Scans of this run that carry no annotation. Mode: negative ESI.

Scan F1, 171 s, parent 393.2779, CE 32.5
m/z	Abundance (%)
92.101	92
161.003	100
241.276	94
242.842	98
353.714	98

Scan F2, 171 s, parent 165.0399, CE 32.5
m/z	Abundance (%)
74.989	7
91.021	3
93.000	1
121.028	2
149.009	100
165.040	19

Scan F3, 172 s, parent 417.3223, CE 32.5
m/z	Abundance (%)
59.012	100
92.100	1

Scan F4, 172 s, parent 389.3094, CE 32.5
m/z	Abundance (%)
59.012	100
83.024	1
92.102	3

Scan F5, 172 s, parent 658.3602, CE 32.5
m/z	Abundance (%)
59.012	8
61.987	100
65.069	3
79.022	3
206.763	3
226.001	3
385.714	3
446.228	4
446.292	3
557.912	3

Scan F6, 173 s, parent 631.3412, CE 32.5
m/z	Abundance (%)
50.899	23
69.090	24
78.876	28
92.100	100
107.896	25
124.096	33
344.176	30
392.210	29
532.885	34
602.407	34

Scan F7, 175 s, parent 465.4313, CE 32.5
m/z	Abundance (%)
52.756	8
55.170	7
64.810	10
92.102	10
98.291	11
168.840	10
193.547	11
225.399	10
465.431	100

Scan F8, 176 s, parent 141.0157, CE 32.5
m/z	Abundance (%)
59.012	100
97.064	1
115.920	1

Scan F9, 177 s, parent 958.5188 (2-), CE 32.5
m/z	Abundance (%)
147.345	19
158.087	21
274.913	29
290.088	100
465.237	36
1212.602	40
1627.946	78

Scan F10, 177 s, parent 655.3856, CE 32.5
m/z	Abundance (%)
59.012	100
86.061	2
136.027	2
145.031	2
161.100	2
176.217	2
235.149	2

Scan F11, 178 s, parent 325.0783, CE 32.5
m/z	Abundance (%)
88.049	7
127.865	8
159.062	8
177.040	28
201.983	8
282.807	11
293.014	13
302.005	8
309.047	15
325.079	100

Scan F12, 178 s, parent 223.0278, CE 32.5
m/z	Abundance (%)
74.989	6
82.038	3
92.101	8
93.907	3
207.062	3
223.028	100

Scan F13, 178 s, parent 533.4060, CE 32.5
m/z	Abundance (%)
59.012	100
64.908	9
71.899	9
92.102	38
136.067	11
170.884	12
214.826	12
375.061	13
386.661	13
387.279	15
473.385	56

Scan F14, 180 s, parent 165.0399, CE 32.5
m/z	Abundance (%)
74.989	8
91.020	5
92.103	3
93.000	3
121.028	1
121.065	2
149.009	100
165.040	19

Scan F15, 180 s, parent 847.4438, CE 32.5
m/z	Abundance (%)
59.969	24
78.958	75
92.102	77
96.967	24
115.919	72
116.927	55
152.995	40
172.954	54
174.094	28
178.884	32
179.891	34
236.926	36
243.122	27
252.920	26
255.232	36
274.808	22
281.249	69
615.426	34
847.446	100

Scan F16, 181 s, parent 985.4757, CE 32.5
m/z	Abundance (%)
78.957	31
92.101	100
116.927	31
179.892	27
196.890	31
200.986	30
215.135	29

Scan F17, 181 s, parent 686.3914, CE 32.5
m/z	Abundance (%)
56.947	4
59.012	12
61.987	100
92.099	21
101.051	6
274.236	6
418.714	6
433.441	5
433.499	6
445.309	6

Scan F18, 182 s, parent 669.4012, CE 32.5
m/z	Abundance (%)
66.030	42
92.099	100
116.929	37
197.157	44
234.248	44
368.979	38

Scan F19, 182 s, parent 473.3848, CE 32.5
m/z	Abundance (%)
59.012	44
219.087	35
228.893	13
387.276	37
457.357	40
473.384	100

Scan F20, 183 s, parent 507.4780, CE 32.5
m/z	Abundance (%)
69.025	5
92.100	16
266.157	6
328.357	8
345.883	7
507.479	100

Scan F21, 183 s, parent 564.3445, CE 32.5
m/z	Abundance (%)
52.516	7
61.987	7
62.706	7
93.667	7
148.925	6
224.520	6
564.345	100

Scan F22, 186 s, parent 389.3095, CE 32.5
m/z	Abundance (%)
59.012	100
61.047	2
86.014	2
88.121	2
155.868	2
182.086	3
210.965	3

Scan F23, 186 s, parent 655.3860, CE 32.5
m/z	Abundance (%)
59.012	100
60.901	9
92.102	30
489.899	11
572.800	11

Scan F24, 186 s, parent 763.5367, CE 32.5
m/z	Abundance (%)
59.012	8
61.921	7
71.008	7
78.958	100
92.098	15
92.103	10
132.913	8
152.995	17
168.042	61
169.045	12
227.202	12
253.217	21
254.221	16
255.233	9
283.265	16
284.269	18
689.554	49

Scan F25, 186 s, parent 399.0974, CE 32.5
m/z	Abundance (%)
59.012	16
89.041	20
177.040	30
223.829	10
243.094	12
251.059	100
295.845	9
303.173	9

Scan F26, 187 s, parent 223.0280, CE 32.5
m/z	Abundance (%)
74.989	4
92.101	2
93.000	2
149.009	3
190.152	1
206.997	3
223.028	100

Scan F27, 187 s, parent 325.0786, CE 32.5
m/z	Abundance (%)
53.953	5
72.900	6
92.097	9
92.103	17
177.040	38
180.176	6
293.017	16
301.786	6
309.047	23
325.079	100

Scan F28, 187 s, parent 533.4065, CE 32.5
m/z	Abundance (%)
59.012	100
92.102	32
219.087	18
300.874	8
373.272	9
387.275	18
449.465	8
457.354	17
473.386	55
474.382	9

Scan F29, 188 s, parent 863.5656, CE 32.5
m/z	Abundance (%)
67.028	8
74.956	9
78.958	36
92.098	29
92.104	18
101.099	10
152.995	30
178.093	11
223.000	17
241.012	61
271.813	10
281.249	100
283.264	82
337.087	11
455.491	13
518.855	11
581.309	13
857.320	12
863.563	60

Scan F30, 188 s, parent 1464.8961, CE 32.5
m/z	Abundance (%)
288.298	48
290.089	100
424.144	48
444.988	62
709.294	48
711.529	45
773.536	47
871.760	46
930.650	51
1464.910	68

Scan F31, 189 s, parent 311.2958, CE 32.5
m/z	Abundance (%)
92.099	17
311.296	100

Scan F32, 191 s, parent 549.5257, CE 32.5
m/z	Abundance (%)
71.077	5
92.100	20
145.910	5
290.906	5
399.115	6
549.527	100

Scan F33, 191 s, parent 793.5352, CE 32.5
m/z	Abundance (%)
59.012	12
59.032	6
61.987	100
68.073	6
84.041	7
92.097	11
92.103	14
93.940	6
211.760	7
246.754	8
253.216	15
254.221	18
255.233	28
256.237	25
339.155	8
432.902	7
731.638	9
741.724	8

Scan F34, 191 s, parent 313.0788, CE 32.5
m/z	Abundance (%)
70.944	3
74.989	18
85.888	3
91.021	100
93.000	4
99.860	3
103.949	3
132.824	3
299.229	3

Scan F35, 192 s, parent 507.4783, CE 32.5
m/z	Abundance (%)
217.833	10
344.107	11
405.496	10
468.698	11
507.478	100

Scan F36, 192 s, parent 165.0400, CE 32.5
m/z	Abundance (%)
74.989	7
91.021	3
92.100	4
93.000	4
121.028	4
149.009	100
165.040	18

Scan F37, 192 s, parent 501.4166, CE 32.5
m/z	Abundance (%)
59.012	100
61.987	4
90.086	3
92.102	4
183.045	3
295.120	5
341.376	4
372.690	4

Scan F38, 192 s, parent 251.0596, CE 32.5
m/z	Abundance (%)
56.002	3
60.084	2
69.903	4
75.096	3
80.047	3
92.098	7
223.028	7
251.060	100

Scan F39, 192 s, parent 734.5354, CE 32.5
m/z	Abundance (%)
61.987	27
92.103	100
109.914	29
187.133	31
314.982	35
484.833	36

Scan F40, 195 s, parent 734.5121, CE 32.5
m/z	Abundance (%)
59.012	24
69.092	22
92.102	100
303.233	42
525.475	26
530.538	27
702.245	34
718.595	32

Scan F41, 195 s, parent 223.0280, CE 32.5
m/z	Abundance (%)
58.017	1
74.989	5
92.097	2
92.103	2
99.125	1
109.014	1
141.922	1
149.009	3
206.997	2
223.028	100

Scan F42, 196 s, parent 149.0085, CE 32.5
m/z	Abundance (%)
74.989	4
81.041	3
149.009	100

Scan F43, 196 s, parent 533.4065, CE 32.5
m/z	Abundance (%)
59.012	100
92.100	18
103.083	4
136.869	4
219.088	16
282.878	5
311.027	7
323.005	5
387.275	15
457.355	18
473.385	55

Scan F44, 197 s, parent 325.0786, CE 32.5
m/z	Abundance (%)
50.973	7
92.100	32
177.040	32
264.986	10
293.016	16
309.048	21
325.078	100

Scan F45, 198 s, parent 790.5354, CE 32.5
m/z	Abundance (%)
59.012	26
61.987	7
78.958	25
92.103	9
140.011	16
168.043	14
196.038	12
227.202	16
229.196	4
253.217	75
255.233	100
267.234	4
271.727	3
281.249	35
283.242	19
283.267	96
303.234	4
327.233	57
327.269	5
329.249	25
444.756	3
478.295	5
480.308	6
716.571	5

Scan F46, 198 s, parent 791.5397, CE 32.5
m/z	Abundance (%)
59.012	47
78.958	37
92.103	13
140.011	20
168.042	12
196.039	11
215.813	8
227.201	19
253.217	79
254.221	46
255.233	100
256.236	67
281.248	46
282.253	31
283.238	14
283.267	91
284.271	65
327.233	51
328.236	46
329.249	25
330.251	13
364.340	9
389.878	10
481.313	14
599.118	9
611.460	9
702.415	9
774.907	8

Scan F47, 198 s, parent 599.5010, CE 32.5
m/z	Abundance (%)
53.911	2
59.012	2
60.998	2
61.987	100
92.101	6
150.830	2
336.207	2
378.848	2
406.786	2
451.072	3
451.882	2
455.220	2

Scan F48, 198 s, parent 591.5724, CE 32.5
m/z	Abundance (%)
92.100	32
101.088	8
443.708	9
460.358	9
559.132	10
591.573	100

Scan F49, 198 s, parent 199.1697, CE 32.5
m/z	Abundance (%)
77.027	4
92.102	4
155.107	13
199.170	100

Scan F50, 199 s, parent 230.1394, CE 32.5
m/z	Abundance (%)
54.952	29
59.012	91
92.099	100
167.146	41
167.162	34
197.142	33

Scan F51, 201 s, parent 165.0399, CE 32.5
m/z	Abundance (%)
67.911	1
74.990	7
91.021	3
93.000	2
121.028	2
121.064	1
140.988	1
149.009	100
165.040	17

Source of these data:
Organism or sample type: Homo sapiens
MS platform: Thermo Q Exactive Orbitrap
Preparation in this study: Frozen cell pellets extracted with cold methanol (2 million cells/mL), vortexed 30 min at 4 C, centrifuged. Reversed-phase C18 UHPLC on Q Exactive Orbitrap, positive and negative ion modes, full MS 125-1500 m/z plus top 10 MS2.
Strain: A375
Material: melanoma cells
Method: negative ion mode, C18 reversed phase
Extract: methanol
This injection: chromatography: Reversed phase; Phenomenex Kinetex C18 (30 x 2.1mm,1.7 um)
Dataset: Ranolazine induced metabolic rewiring improves melanoma responses to targeted therapy and immunotherapy - lipidomics
